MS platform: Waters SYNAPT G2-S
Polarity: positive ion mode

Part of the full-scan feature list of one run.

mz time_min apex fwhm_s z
150.976 11.20 1.8e2 71 -
229.067 11.20 1.4e2 44 -
315.118 11.20 1.3e2 39 -
283.221 11.25 2.6e2 106 -
269.207 11.25 2.5e2 83 -
650.845 11.25 2.2e2 32 -
684.196 11.25 2.1e2 28 -
253.102 11.25 1.9e2 39 -
148.112 11.25 1.8e2 63 -
682.800 11.25 1.7e2 47 -
368.421 11.25 1.7e2 127 -
551.628 11.25 1.6e2 36 -
363.927 11.25 1.5e2 55 -
611.418 11.33 1.3e3 16 2
267.119 11.33 1.3e2 16 -
357.143 11.39 9.1e2 31 -
249.144 11.39 2.6e2 34 -
379.913 11.39 2.3e2 79 -
493.119 11.39 2.3e2 20 -
156.080 11.46 2.4e2 36 -
206.190 11.46 2.3e2 52 -
217.080 11.46 2.0e2 36 -
126.077 11.46 1.9e2 68 -
313.162 11.52 3.3e2 15 -
343.168 11.52 2.8e2 134 -
259.090 11.52 2.1e2 32 -
190.107 11.52 1.9e2 36 -
394.299 11.52 1.8e2 39 -
327.248 11.52 1.7e2 47 -
227.953 11.52 1.7e2 51 -
252.872 11.58 2.6e2 39 -
488.868 11.58 2.0e2 87 -
241.102 11.58 1.7e2 96 -
106.065 11.58 1.1e2 36 -
640.939 11.66 7.5e2 11 -
307.185 11.66 3.3e2 133 -
291.155 11.66 2.6e2 75 -
611.178 11.66 2.2e2 147 -
279.155 11.66 2.2e2 78 -
136.075 11.66 2.0e2 34 -
342.867 11.66 1.8e2 31 -
208.130 11.66 1.8e2 24 -
123.091 11.71 1.3e3 253 -
355.149 11.71 5.9e2 16 -
270.975 11.71 4.4e2 102 -
337.233 11.71 3.5e2 87 -
247.167 11.71 3.4e2 36 -
640.443 11.71 2.9e2 48 -
381.107 11.71 2.0e2 44 -
165.047 11.71 2.0e2 52 -
262.133 11.71 2.0e2 39 -
175.953 11.71 1.7e2 36 -
112.895 11.79 1.5e2 36 -
158.096 11.85 7.1e2 258 -
257.098 11.85 3.2e2 52 -
126.086 11.85 2.8e2 99 -
237.107 11.85 2.4e2 47 -
181.094 11.85 2.4e2 86 -
291.228 11.85 2.2e2 78 -
225.107 11.85 2.2e2 83 -
135.091 11.85 2.0e2 31 -
249.146 11.85 1.9e2 47 -
299.180 11.85 1.8e2 118 -
329.204 11.85 1.7e2 24 -
284.908 11.85 1.4e2 31 -
104.071 11.85 1.4e2 34 -
469.324 11.92 1.0e3 24 1
245.098 11.92 8.8e2 202 -
317.130 11.92 4.4e2 44 -
485.299 11.92 2.7e2 28 -
184.111 11.92 1.4e2 24 -
192.173 11.92 1.4e2 36 -
198.185 11.92 1.2e2 32 -
176.117 11.98 4.6e2 55 -
669.957 11.98 4.4e2 16 -
263.158 11.98 2.5e2 75 -
163.122 11.98 1.8e2 40 -
336.127 12.04 3.9e2 47 -
307.149 12.04 2.2e2 28 -
203.129 12.04 2.1e2 32 -
148.111 12.04 1.9e2 23 -
269.133 12.04 1.7e2 75 -
311.926 12.04 1.5e2 28 -
122.096 12.11 1.9e3 246 -
138.102 12.11 8.5e2 246 -
315.173 12.11 7.5e2 71 -
109.075 12.11 6.7e2 55 -
201.109 12.11 5.6e2 110 -
152.117 12.11 4.8e2 71 -
161.105 12.11 2.9e2 28 -
259.150 12.11 2.8e2 83 -
172.111 12.11 2.2e2 44 -
298.239 12.11 1.9e2 47 -
368.872 12.11 1.6e2 40 -
351.101 12.17 2.9e2 55 -
463.877 12.17 2.3e2 28 -
194.130 12.17 1.8e2 51 -
231.143 12.17 1.5e2 83 -
349.179 12.25 2.3e2 60 -
354.286 12.25 2.3e2 32 -
